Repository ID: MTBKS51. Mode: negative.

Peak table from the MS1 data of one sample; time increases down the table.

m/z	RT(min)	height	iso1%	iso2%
495.045	3.92	4.2e1	-	-
661.126	3.92	1.9e1	-	-
911.169	3.92	1.0e1	-	-
876.153	3.93	3.7e1	-	-
152.896	3.93	2.5e1	-	-
146.937	3.94	1.0e1	-	-
916.094	3.96	1.7e1	-	-
224.067	3.97	6.3e1	-	-
536.993	3.97	3.0e1	-	-
473.080	3.97	2.1e1	-	-
826.153	3.98	6.4e1	-	-
455.080	3.98	5.0e1	-	-
427.096	3.98	3.5e1	-	-
878.067	3.98	3.0e1	-	-
379.011	3.98	1.5e1	-	-
530.035	3.99	3.9e1	-	-
600.960	3.99	2.1e1	-	-
584.976	3.99	1.4e1	-	-
667.176	4.00	5.2e1	35	-
667.194	4.01	4.1e1	-	-
161.046	4.02	3.9e1	-	-
829.314	4.02	2.2e1	-	-
306.081	4.02	1.0e1	-	-
223.134	4.03	4.9e1	-	-
137.008	4.05	4.1e1	-	-
975.360	4.05	2.9e1	-	-
134.984	4.05	6.1e0	-	-
460.127	4.07	6.1e1	-	-
134.868	4.07	1.7e1	-	-
183.015	4.07	1.5e1	-	-
117.933	4.07	7.1e0	-	-
179.054	4.08	9.4e0	-	-
386.118	4.08	9.1e0	-	-
747.239	4.08	2.5e1	-	-
173.876	4.08	1.1e1	-	-
101.940	4.08	7.1e0	-	-
206.970	4.09	1.0e1	-	-
481.044	4.10	1.9e1	-	-
103.919	4.10	1.3e1	-	-
755.196	4.11	6.8e1	37	-
115.920	4.11	9.1e0	-	-
132.868	4.12	1.1e1	-	-
262.859	4.12	7.1e0	-	-
127.869	4.13	1.0e1	-	-
551.171	4.14	6.7e1	-	-
170.830	4.14	2.2e1	-	-
593.151	4.14	6.1e0	-	-
100.933	4.14	6.1e0	-	-
102.949	4.15	2.4e1	-	-
447.053	4.15	1.2e1	-	-
145.931	4.15	5.7e0	-	-
648.161	4.16	4.1e1	-	-
1342.321	4.16	2.7e1	-	-
826.245	4.16	2.2e1	-	-
1343.371	4.16	1.5e1	-	-
513.043	4.16	1.5e1	-	-
174.830	4.16	9.6e0	-	-
190.926	4.16	6.5e0	-	-
352.109	4.17	5.1e1	-	-
1341.336	4.17	4.7e1	-	-
488.027	4.17	7.1e0	-	-
223.055	4.18	1.4e1	-	-
492.108	4.19	3.3e1	-	-
567.126	4.19	1.3e1	-	-
137.011	4.19	4.0e1	-	-
193.046	4.19	1.0e1	-	-
604.093	4.20	6.1e0	-	-
612.136	4.21	6.1e0	-	-
507.154	4.22	2.2e1	-	-
739.209	4.22	1.7e1	-	-
552.172	4.23	1.6e1	-	-
439.172	4.23	1.6e1	-	-
145.926	4.24	6.1e0	-	-
747.244	4.24	2.1e1	-	-
389.120	4.25	5.1e1	-	-
168.841	4.25	1.2e1	-	-
1187.309	4.26	4.6e1	-	-
492.098	4.26	2.8e1	-	-
684.029	4.26	2.0e1	-	-
385.121	4.26	1.5e1	-	-
800.986	4.26	1.0e1	-	-
404.085	4.26	8.1e0	-	-
777.251	4.27	2.4e1	-	-
134.867	4.27	1.2e1	-	-
698.126	4.27	9.8e0	-	-
306.065	4.27	8.1e0	-	-
195.062	4.27	7.1e0	-	-
915.264	4.28	4.2e1	59	-
410.007	4.28	1.6e1	-	-
116.927	4.29	3.8e1	-	-
101.025	4.29	1.8e1	-	-
477.069	4.29	1.1e1	-	-
422.049	4.29	1.1e1	-	-
871.332	4.29	1.0e1	-	-
420.036	4.30	6.3e1	-	-
725.196	4.31	7.1e0	-	-
170.834	4.32	1.9e1	-	-
178.979	4.33	6.8e0	-	-
623.159	4.34	3.9e1	-	-
127.876	4.34	6.6e0	-	-
115.920	4.35	8.9e0	-	-
103.920	4.35	8.2e0	-	-
173.872	4.35	8.1e0	-	-
172.832	4.35	1.7e1	-	-
755.200	4.35	1.2e1	-	-
174.830	4.35	9.1e0	-	-
943.338	4.36	2.2e1	-	-
739.201	4.37	4.7e1	-	-
441.282	4.38	3.2e1	-	-
475.171	4.39	5.6e1	-	-
494.085	4.39	2.3e1	-	-
475.165	4.40	5.6e1	-	-
361.168	4.40	2.4e1	-	-
402.087	4.41	5.7e1	-	-
482.101	4.41	2.9e1	-	-
102.950	4.41	1.7e1	-	-
581.173	4.43	1.9e1	-	-
493.113	4.43	9.1e0	-	-
521.208	4.44	3.4e1	-	-
329.141	4.45	4.7e1	22	-
160.841	4.45	1.0e1	-	-
102.946	4.46	1.9e1	-	-
103.920	4.46	9.1e0	-	-
617.261	4.46	3.3e1	-	-
829.305	4.46	2.9e1	-	-
633.252	4.48	2.4e1	-	-
117.926	4.49	7.9e0	-	-
578.982	4.50	5.6e1	-	-
543.055	4.51	6.1e1	-	-
1011.052	4.51	5.8e1	-	-
152.892	4.51	3.0e1	-	-
259.014	4.51	2.9e1	-	-
811.289	4.51	8.1e0	-	-
128.925	4.51	6.3e0	-	-
632.933	4.51	6.1e0	-	-
483.070	4.52	5.7e1	-	-
1008.049	4.52	5.5e1	-	-
547.984	4.52	4.6e1	-	-
977.111	4.52	4.4e1	-	-
284.001	4.52	2.9e1	-	-
385.142	4.52	2.8e1	-	-
519.031	4.52	2.4e1	-	-
996.097	4.52	1.6e1	-	-
210.902	4.52	1.3e1	-	-
529.973	4.52	2.7e1	-	-
956.149	4.52	2.4e1	-	-
1025.285	4.52	2.0e1	-	-
467.055	4.52	1.9e1	-	-
115.920	4.52	1.1e1	-	-
466.066	4.53	3.6e1	-	-
777.262	4.54	1.3e1	-	-
168.839	4.55	1.8e1	-	-
132.868	4.55	1.0e1	-	-
581.176	4.56	2.7e1	-	-
134.864	4.56	1.1e1	-	-
183.016	4.56	1.0e1	-	-
485.111	4.57	6.4e1	-	-
512.044	4.57	4.2e1	-	-
421.158	4.57	3.2e1	-	-
753.224	4.57	3.1e1	-	-
492.095	4.57	2.0e1	-	-
487.098	4.57	1.9e1	-	-
172.833	4.57	2.4e1	-	-
784.160	4.57	7.1e0	-	-
116.927	4.58	4.3e1	-	-
103.916	4.58	1.0e1	-	-
582.178	4.58	8.1e0	-	-
754.217	4.59	1.4e1	-	-
815.269	4.59	7.1e0	-	-
604.247	4.59	7.1e0	-	-
613.129	4.61	2.5e1	-	-
672.085	4.61	2.0e1	-	-
640.153	4.61	2.0e1	-	-
681.076	4.61	1.7e1	-	-
861.310	4.61	1.0e1	-	-
775.971	4.61	1.0e1	-	-
657.075	4.61	7.1e0	-	-
702.023	4.62	3.3e1	-	-
478.061	4.62	2.7e1	-	-
729.034	4.62	2.2e1	-	-
776.996	4.62	1.9e1	-	-
117.930	4.62	9.7e0	-	-
682.064	4.62	8.1e0	-	-
778.967	4.62	6.4e0	-	-
137.007	4.63	4.3e1	-	-
666.041	4.63	3.8e1	-	-
975.359	4.63	3.3e1	-	-
669.051	4.63	1.9e1	-	-
975.384	4.64	4.7e1	-	-
795.275	4.64	1.7e1	-	-
162.981	4.64	1.0e1	-	-
961.360	4.64	5.5e0	-	-
492.102	4.66	1.9e1	-	-
172.826	4.66	1.9e1	-	-
170.837	4.66	1.7e1	-	-
102.946	4.67	2.0e1	-	-
153.089	4.67	1.1e1	-	-
607.159	4.68	4.8e1	34	-
717.264	4.70	2.7e1	52	-
102.949	4.70	2.4e1	-	-
